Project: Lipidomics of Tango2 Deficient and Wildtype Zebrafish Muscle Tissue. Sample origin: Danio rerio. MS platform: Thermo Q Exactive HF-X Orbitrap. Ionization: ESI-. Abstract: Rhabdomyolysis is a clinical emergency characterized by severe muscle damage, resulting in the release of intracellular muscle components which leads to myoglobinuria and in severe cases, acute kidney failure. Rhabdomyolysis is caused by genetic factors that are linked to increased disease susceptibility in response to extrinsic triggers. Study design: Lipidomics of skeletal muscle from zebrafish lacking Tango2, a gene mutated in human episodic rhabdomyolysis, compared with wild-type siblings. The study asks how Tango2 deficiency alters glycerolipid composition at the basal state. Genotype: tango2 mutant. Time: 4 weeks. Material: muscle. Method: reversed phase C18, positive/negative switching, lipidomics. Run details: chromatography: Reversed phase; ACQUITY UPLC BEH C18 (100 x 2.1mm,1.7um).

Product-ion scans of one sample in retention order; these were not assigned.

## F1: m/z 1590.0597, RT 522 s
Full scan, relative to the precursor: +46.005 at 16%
810.5177 [22]
711.4534 [26]
500.2782 [15]
427.2249 [8]
327.2337 [97]
317.2973 [7]
303.2333 [100]
301.2168 [9]
284.1427 [8]
283.2430 [47]
279.2324 [15]
277.2157 [11]
239.3686 [8]
212.7259 [7]
196.0371 [13]
182.4384 [7]
158.2318 [8]
140.0113 [18]

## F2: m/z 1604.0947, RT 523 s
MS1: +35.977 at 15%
764.5244 [24]
702.3340 [7]
606.4008 [3]
279.2333 [100]
277.2179 [69]
242.0452 [3]
230.8745 [3]
224.0672 [4]
217.8997 [3]
213.7001 [3]
168.0431 [5]
163.8189 [3]
160.7664 [3]

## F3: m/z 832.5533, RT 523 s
806.0180 [17]
772.5360 [14]
712.0549 [44]
675.8513 [16]
462.2971 [21]
439.9215 [13]
327.2324 [78]
283.2443 [29]
279.2352 [14]
278.2217 [59]
277.2182 [77]
256.2368 [60]
255.2332 [100]
241.0118 [98]
240.9884 [20]
152.9956 [53]
96.9687 [21]
78.9579 [76]
60.9436 [16]
60.9405 [31]

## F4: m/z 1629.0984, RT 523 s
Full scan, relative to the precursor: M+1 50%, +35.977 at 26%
765.5355 [10]
764.5399 [18]
702.5411 [12]
702.4229 [14]
467.0351 [10]
328.2337 [16]
327.2316 [37]
322.0467 [9]
284.6877 [10]
283.2430 [13]
280.2354 [19]
279.2330 [100]
279.2013 [11]
278.2213 [17]
277.2176 [73]
254.2203 [15]
253.2179 [52]
240.8742 [8]
194.5231 [8]
168.0428 [10]
146.9051 [7]
124.0394 [9]

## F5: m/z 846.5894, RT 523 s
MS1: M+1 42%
812.5847 [15]
739.5320 [6]
702.3902 [11]
532.2604 [6]
464.3177 [8]
365.2727 [23]
347.2591 [100]
336.3239 [6]
301.7032 [16]
299.3600 [5]
257.2656 [5]
211.9420 [5]
140.0113 [8]
78.9581 [11]
60.9304 [11]

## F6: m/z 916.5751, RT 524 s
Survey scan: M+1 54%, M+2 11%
702.8225 [20]
676.9158 [11]
477.3757 [10]
439.6626 [9]
370.0559 [12]
327.2331 [66]
321.2441 [100]
316.0603 [13]
283.2451 [21]
224.0709 [12]
168.0424 [15]
112.9846 [25]
78.9584 [11]

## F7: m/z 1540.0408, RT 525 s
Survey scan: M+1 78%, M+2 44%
1362.9255 [9]
760.4897 [20]
722.9379 [8]
702.3940 [14]
460.0471 [10]
303.2334 [100]
301.2177 [53]
279.2340 [66]
277.2177 [48]
162.5661 [9]
140.0108 [11]
130.0752 [9]

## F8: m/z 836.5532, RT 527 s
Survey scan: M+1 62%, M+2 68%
701.7799 [17]
701.6623 [18]
619.4330 [15]
328.2359 [25]
327.2347 [25]
301.2173 [72]
289.2178 [17]
279.2349 [13]
267.2336 [100]
257.2289 [12]
215.9315 [12]
155.8241 [12]
82.9185 [15]
78.9581 [28]
60.9356 [29]

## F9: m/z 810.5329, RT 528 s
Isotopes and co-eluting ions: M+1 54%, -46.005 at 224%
702.2285 [20]
702.1042 [22]
327.2339 [54]
303.2337 [61]
301.7104 [26]
301.2176 [100]
283.2447 [36]
274.8279 [12]
257.2278 [32]
241.2176 [81]
196.0374 [14]
140.0107 [14]
78.9581 [26]
73.0389 [12]
60.9344 [28]
59.0126 [15]

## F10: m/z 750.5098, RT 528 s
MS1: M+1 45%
702.6451 [8]
679.2504 [4]
466.2932 [7]
401.7732 [4]
301.7031 [11]
301.2178 [80]
257.2291 [19]
241.2177 [100]
224.0685 [8]
203.1794 [3]
168.0432 [16]
161.9122 [4]
124.9961 [3]
95.0151 [3]
79.0354 [3]
78.9579 [15]
60.9366 [8]
60.9336 [7]
59.0128 [6]

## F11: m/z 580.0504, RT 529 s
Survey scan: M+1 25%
580.0503 [100]
560.0457 [2]
559.0392 [2]
491.0435 [2]
367.0348 [9]
347.0306 [1]
301.7067 [1]
301.0262 [1]
78.9577 [1]
76.0211 [1]
60.9357 [2]

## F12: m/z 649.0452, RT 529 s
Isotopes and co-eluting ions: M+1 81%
649.0458 [100]
629.0428 [3]
580.0526 [1]
521.0212 [1]
452.0314 [2]
436.0268 [2]
435.0231 [21]
405.7994 [1]
387.0270 [3]
367.0181 [2]
347.0114 [2]
213.0139 [3]
191.0670 [1]
138.0780 [1]
60.9327 [3]

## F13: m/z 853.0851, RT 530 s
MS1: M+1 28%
853.0908 [100]
701.4535 [18]
651.3763 [12]
589.7444 [13]
306.2529 [13]
305.2525 [15]
301.7007 [25]
278.2221 [34]
277.2173 [29]
213.0147 [25]
109.9186 [10]
60.9351 [36]

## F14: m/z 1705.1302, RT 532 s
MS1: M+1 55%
1154.9786 [3]
815.5469 [18]
814.5483 [17]
711.9073 [4]
504.3143 [3]
461.6502 [2]
401.1800 [2]
330.2493 [3]
329.2487 [7]
328.2346 [8]
327.2334 [35]
301.7104 [7]
284.2469 [5]
283.2441 [12]
280.2367 [22]
279.2336 [100]
277.2159 [6]
229.1971 [3]
224.0696 [6]
168.0427 [6]
152.9086 [3]
136.4253 [2]

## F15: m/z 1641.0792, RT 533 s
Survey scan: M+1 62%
1568.0081 [8]
802.4999 [7]
702.8477 [7]
702.6408 [12]
676.9385 [7]
497.9622 [7]
329.2503 [8]
328.2368 [8]
327.2340 [42]
315.5990 [6]
304.2333 [17]
303.2337 [100]
283.2395 [11]
196.0393 [11]
184.9993 [6]
161.5018 [6]

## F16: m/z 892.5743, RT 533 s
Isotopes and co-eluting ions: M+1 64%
702.6306 [13]
542.4424 [9]
349.2748 [72]
275.2023 [100]
243.0070 [9]
211.8538 [9]
112.9852 [15]

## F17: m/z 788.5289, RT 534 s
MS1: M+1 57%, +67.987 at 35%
733.5249 [7]
711.1089 [18]
457.0176 [6]
327.2341 [35]
301.2165 [17]
283.2442 [19]
279.2321 [20]
278.2222 [9]
277.2173 [13]
275.2050 [14]
255.2343 [12]
253.2177 [100]
242.2222 [10]
241.2172 [17]
224.0698 [11]
168.0417 [12]
137.0488 [6]
78.9580 [20]
60.9413 [18]
59.0126 [9]

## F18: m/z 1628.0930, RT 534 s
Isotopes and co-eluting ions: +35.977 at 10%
1172.1964 [7]
814.5462 [24]
738.5121 [31]
718.0969 [7]
701.4118 [8]
327.2340 [58]
283.2414 [15]
279.2337 [100]
277.2179 [15]
275.2024 [92]
275.1718 [9]
255.2335 [89]
255.2099 [7]
231.2124 [9]
224.0684 [16]
168.0433 [14]
140.8880 [7]

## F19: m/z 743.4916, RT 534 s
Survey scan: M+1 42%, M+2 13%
743.4888 [8]
415.2248 [3]
279.2321 [12]
277.2178 [100]
255.2332 [63]
215.1015 [17]
215.0745 [19]
171.0057 [5]
152.9953 [23]
78.9581 [16]
60.9042 [6]

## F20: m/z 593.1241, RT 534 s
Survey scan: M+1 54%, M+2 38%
593.1244 [49]
505.0514 [3]
431.0336 [13]
415.0039 [10]
413.0287 [8]
398.9714 [3]
396.9915 [4]
340.9834 [25]
301.7055 [3]
281.0186 [3]
223.0290 [3]
215.0979 [3]
215.0727 [23]
163.0614 [7]
89.0419 [100]
73.0108 [3]
60.9005 [4]

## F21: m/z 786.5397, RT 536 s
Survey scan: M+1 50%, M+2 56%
726.5129 [9]
702.0962 [9]
585.5923 [6]
453.4126 [6]
305.2494 [31]
303.2341 [47]
301.7055 [11]
301.2190 [23]
288.9800 [7]
279.2315 [6]
277.2172 [77]
257.2285 [8]
241.2175 [100]
223.9362 [6]
151.8847 [6]
140.9963 [5]
140.0115 [12]
78.9581 [12]
60.9342 [10]
59.0126 [5]

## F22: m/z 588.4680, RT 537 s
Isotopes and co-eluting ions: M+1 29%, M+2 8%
588.4685 [100]
357.3281 [1]
350.2387 [1]
347.2297 [1]
333.2112 [5]
140.9478 [1]
96.9689 [1]
80.9643 [4]
79.9563 [3]
78.9578 [2]
72.0005 [1]
60.9426 [3]

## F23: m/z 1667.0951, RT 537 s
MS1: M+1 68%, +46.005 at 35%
1034.5691 [13]
837.5298 [14]
702.4568 [16]
330.2503 [23]
329.2491 [74]
328.2361 [21]
327.2329 [100]
301.6568 [22]
301.2113 [8]
284.2457 [10]
283.2426 [48]
239.2195 [8]
217.3248 [8]
196.0369 [13]
140.0112 [17]

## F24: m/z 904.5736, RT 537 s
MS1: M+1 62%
702.4103 [9]
465.1708 [7]
335.2604 [83]
307.2265 [7]
301.2183 [100]
257.2278 [18]
243.9622 [6]
168.0435 [8]
78.9580 [17]

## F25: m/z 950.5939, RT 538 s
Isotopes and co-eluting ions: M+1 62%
702.8964 [22]
702.7725 [19]
355.2646 [71]
327.2336 [100]
323.7463 [12]
311.2729 [12]
283.2439 [55]
168.0424 [23]
78.9579 [27]

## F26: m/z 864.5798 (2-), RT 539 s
702.4244 [99]
435.0198 [60]
327.2312 [100]
283.2403 [53]
148.0962 [50]
143.4251 [50]

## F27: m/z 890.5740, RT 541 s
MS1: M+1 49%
701.9733 [28]
391.2054 [14]
355.2642 [81]
327.2339 [100]
283.2438 [70]
268.7621 [13]
252.8897 [14]
224.0692 [21]
168.0429 [32]
78.9581 [66]

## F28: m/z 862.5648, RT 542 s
701.9377 [83]
624.3665 [61]
493.8520 [59]
325.0362 [57]
255.8463 [70]
240.1361 [60]
213.0149 [100]
146.9035 [59]
60.9343 [100]
60.9310 [78]

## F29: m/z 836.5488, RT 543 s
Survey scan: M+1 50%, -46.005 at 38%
786.8481 [14]
702.0771 [28]
598.5535 [17]
559.2649 [13]
449.6586 [13]
442.3707 [17]
374.0049 [14]
329.2494 [37]
327.2341 [79]
283.2445 [53]
241.2182 [100]
196.0381 [14]
191.0046 [13]
187.1501 [13]
140.0105 [15]
78.9580 [23]
60.9370 [24]
60.9338 [18]
59.0128 [21]

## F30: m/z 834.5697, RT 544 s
744.4638 [7]
524.2765 [11]
479.2075 [8]
400.7213 [7]
329.2506 [9]
327.2328 [47]
303.2342 [9]
301.2183 [23]
283.2445 [29]
215.1273 [100]
196.0377 [11]
192.8954 [8]
152.9951 [14]
140.0114 [15]
78.9581 [19]
60.8925 [9]
60.8897 [15]
59.0127 [8]

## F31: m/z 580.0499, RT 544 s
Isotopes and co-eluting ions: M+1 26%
580.0504 [100]
560.0439 [2]
559.0353 [2]
491.0481 [2]
471.0303 [1]
367.0353 [8]
347.0307 [1]
215.1278 [6]
215.1014 [3]
202.9910 [1]
78.9578 [1]
77.0297 [1]
71.0861 [1]
60.8891 [2]

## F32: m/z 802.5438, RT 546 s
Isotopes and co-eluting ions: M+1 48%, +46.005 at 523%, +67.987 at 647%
539.3246 [4]
329.2472 [3]
327.2326 [25]
301.2193 [4]
283.2426 [16]
279.2343 [7]
267.2337 [100]
265.2195 [6]
224.0697 [8]
213.9943 [4]
168.0418 [8]
78.9580 [15]
77.0320 [3]
60.9371 [5]
60.9324 [5]
59.0126 [6]

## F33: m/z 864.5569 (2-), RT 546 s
942.1802 [43]
935.6652 [36]
702.4885 [62]
660.6337 [37]
651.0549 [46]
650.0544 [43]
581.0524 [43]
496.5284 [36]
445.3318 [35]
436.0222 [65]
329.2451 [80]
327.2327 [58]
301.7046 [100]
228.3465 [35]
154.0684 [31]
144.4937 [32]

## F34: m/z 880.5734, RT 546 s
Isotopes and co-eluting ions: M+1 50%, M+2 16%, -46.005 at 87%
702.2061 [8]
547.7387 [6]
335.2594 [46]
329.2492 [22]
329.1436 [5]
327.2343 [16]
277.2176 [100]
255.2339 [7]
241.0125 [9]
168.0425 [6]
163.9788 [6]
152.9949 [46]
147.1883 [5]
118.0700 [5]
86.9586 [6]
78.9580 [36]
74.0153 [6]
69.9823 [6]

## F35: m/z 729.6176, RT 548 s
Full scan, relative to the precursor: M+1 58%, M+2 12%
579.5692 [31]
340.7402 [37]
336.6259 [38]
137.4397 [38]
103.7086 [35]
98.4323 [30]
96.5573 [33]
76.1348 [32]
75.6399 [30]
60.9359 [100]
52.8466 [33]

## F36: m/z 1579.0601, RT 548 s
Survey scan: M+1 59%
1337.1353 [6]
885.8861 [7]
787.5212 [6]
786.5114 [13]
755.3212 [6]
702.4442 [7]
702.3210 [8]
480.7419 [5]
476.2829 [7]
441.3482 [7]
329.2459 [10]
328.2330 [21]
327.2338 [49]
283.2404 [21]
280.2374 [26]
279.2337 [100]
279.2024 [6]
277.2165 [8]
196.0372 [10]
164.4925 [6]
140.0116 [9]

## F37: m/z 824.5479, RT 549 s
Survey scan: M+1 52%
701.8323 [9]
701.7121 [7]
303.2332 [12]
301.2186 [25]
281.2501 [11]
279.2339 [15]
277.2172 [14]
255.2332 [100]
254.2295 [6]
253.2168 [11]
213.9100 [7]
189.0637 [6]
188.9523 [6]
168.0418 [9]
152.0271 [5]
78.9582 [11]
60.9378 [12]

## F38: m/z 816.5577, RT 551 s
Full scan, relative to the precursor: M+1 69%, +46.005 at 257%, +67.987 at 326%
733.3766 [4]
702.6539 [8]
538.1549 [3]
495.8517 [3]
407.7855 [4]
335.2580 [7]
331.2643 [21]
329.2485 [46]
305.2502 [9]
303.2364 [7]
301.7057 [10]
301.2182 [5]
285.2606 [6]
279.2334 [100]
277.2174 [13]
224.0696 [7]
168.0433 [10]
78.9583 [8]
60.9365 [8]
59.0128 [5]

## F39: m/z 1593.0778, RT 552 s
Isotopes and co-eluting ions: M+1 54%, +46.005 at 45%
939.9308 [9]
786.5178 [14]
701.6677 [16]
581.1620 [8]
399.1979 [10]
328.2352 [14]
327.2347 [66]
283.2414 [30]
280.2350 [26]
279.2332 [100]
277.2162 [13]
253.2168 [14]
196.0395 [15]
181.7027 [8]
132.0744 [8]
129.9826 [8]
123.6623 [7]

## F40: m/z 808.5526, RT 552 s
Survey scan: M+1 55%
748.5195 [16]
701.4667 [19]
683.6578 [16]
438.2971 [18]
328.2343 [14]
327.2333 [85]
321.2449 [48]
301.7052 [31]
301.2170 [25]
286.2181 [14]
283.2435 [28]
279.2329 [100]
256.2365 [69]
255.2337 [80]
234.2308 [13]
152.9951 [82]
78.9580 [91]
60.9379 [27]
60.9346 [25]
59.0130 [13]

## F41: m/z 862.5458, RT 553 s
701.4295 [57]
301.7050 [100]
241.8733 [37]
213.0143 [47]
60.9383 [42]
60.9353 [80]

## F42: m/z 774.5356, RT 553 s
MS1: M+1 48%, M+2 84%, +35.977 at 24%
714.5032 [24]
701.7947 [27]
701.6171 [19]
464.3178 [34]
366.2256 [18]
355.3754 [17]
327.2344 [94]
283.2448 [49]
279.2340 [72]
278.3246 [16]
267.2315 [16]
255.2329 [83]
253.2167 [82]
251.2020 [100]
249.1887 [16]
227.2028 [47]
146.0616 [15]
78.9582 [37]
69.0947 [16]
60.9373 [20]
60.9340 [45]
59.0129 [21]

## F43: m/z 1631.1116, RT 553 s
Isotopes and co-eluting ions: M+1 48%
1547.2782 [9]
1328.4255 [9]
791.5471 [17]
790.5414 [18]
765.5262 [13]
764.5313 [17]
711.6951 [18]
304.2349 [16]
303.2326 [56]
302.2173 [31]
301.2184 [100]
282.2511 [8]
281.2491 [61]
279.2333 [47]
257.2290 [18]
256.2350 [12]
255.2330 [79]
224.0681 [9]
223.2423 [8]
170.1791 [9]
168.0428 [17]
166.1787 [8]
153.1039 [9]
122.3469 [7]

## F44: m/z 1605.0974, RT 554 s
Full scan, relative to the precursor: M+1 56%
765.5289 [27]
764.5266 [26]
701.7734 [7]
598.4619 [5]
550.1020 [6]
501.6124 [5]
480.3122 [12]
446.5608 [5]
302.2210 [22]
301.2177 [97]
257.2264 [17]
256.2349 [18]
255.2335 [100]
224.0691 [8]
209.7961 [4]
207.8261 [4]
179.1086 [5]
169.9166 [4]
168.0420 [8]
155.6347 [6]
152.8130 [5]
118.0658 [4]

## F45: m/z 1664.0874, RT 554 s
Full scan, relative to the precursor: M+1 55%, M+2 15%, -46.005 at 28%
1564.4581 [5]
884.5370 [60]
883.5357 [55]
858.5297 [9]
857.5186 [7]
711.7388 [17]
580.2985 [7]
579.2941 [12]
417.2389 [16]
391.2310 [4]
320.6605 [4]
315.0493 [5]
304.2361 [9]
303.2333 [47]
301.6509 [10]
297.0365 [7]
282.2524 [24]
281.2488 [100]
281.2161 [7]
259.2425 [10]
259.0211 [5]
255.2303 [15]
241.0121 [76]
223.0000 [16]
152.9954 [35]

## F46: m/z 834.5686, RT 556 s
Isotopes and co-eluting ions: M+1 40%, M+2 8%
464.3157 [11]
446.3044 [9]
334.8523 [7]
327.2335 [46]
283.2447 [18]
282.2535 [21]
281.2503 [22]
253.2183 [7]
220.7811 [6]
215.0579 [100]
152.9952 [18]
78.9581 [24]
60.9161 [18]

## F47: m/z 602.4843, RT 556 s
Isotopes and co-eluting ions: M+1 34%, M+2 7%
602.4838 [100]
548.3914 [1]
424.8730 [2]
378.2654 [1]
375.8537 [1]
361.2422 [1]
350.2382 [2]
333.2103 [5]
90.0235 [1]
80.9641 [4]
79.9565 [4]
60.9369 [3]

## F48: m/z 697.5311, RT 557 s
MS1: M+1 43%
697.5308 [37]
168.0426 [79]
78.9581 [100]
60.9365 [3]

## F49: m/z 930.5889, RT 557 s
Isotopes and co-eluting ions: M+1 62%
601.8349 [9]
471.2535 [7]
362.8669 [7]
335.2596 [100]
327.2343 [63]
301.7055 [15]
283.2443 [32]
169.1808 [7]
168.0429 [11]
78.9580 [11]

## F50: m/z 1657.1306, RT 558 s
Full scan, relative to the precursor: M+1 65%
791.5480 [20]
790.5378 [24]
702.8926 [8]
506.3274 [14]
342.6123 [5]
302.2198 [23]
301.2174 [100]
282.2498 [17]
281.2489 [97]
279.2339 [8]
257.2260 [17]
255.2316 [7]
241.4506 [5]
224.0684 [9]
168.0431 [12]
155.8889 [5]

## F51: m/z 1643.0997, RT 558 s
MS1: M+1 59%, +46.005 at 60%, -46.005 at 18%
1555.9728 [20]
1461.4550 [20]
1454.3284 [20]
1307.2244 [19]
1073.2676 [19]
792.0257 [22]
764.5382 [19]
712.3873 [35]
712.2439 [37]
673.9539 [18]
330.2500 [25]
329.2491 [92]
328.2345 [39]
327.2343 [100]
302.2207 [20]
301.2161 [70]
285.2554 [27]
283.2413 [59]
267.2311 [68]
255.2310 [45]
170.2377 [16]
168.0433 [19]
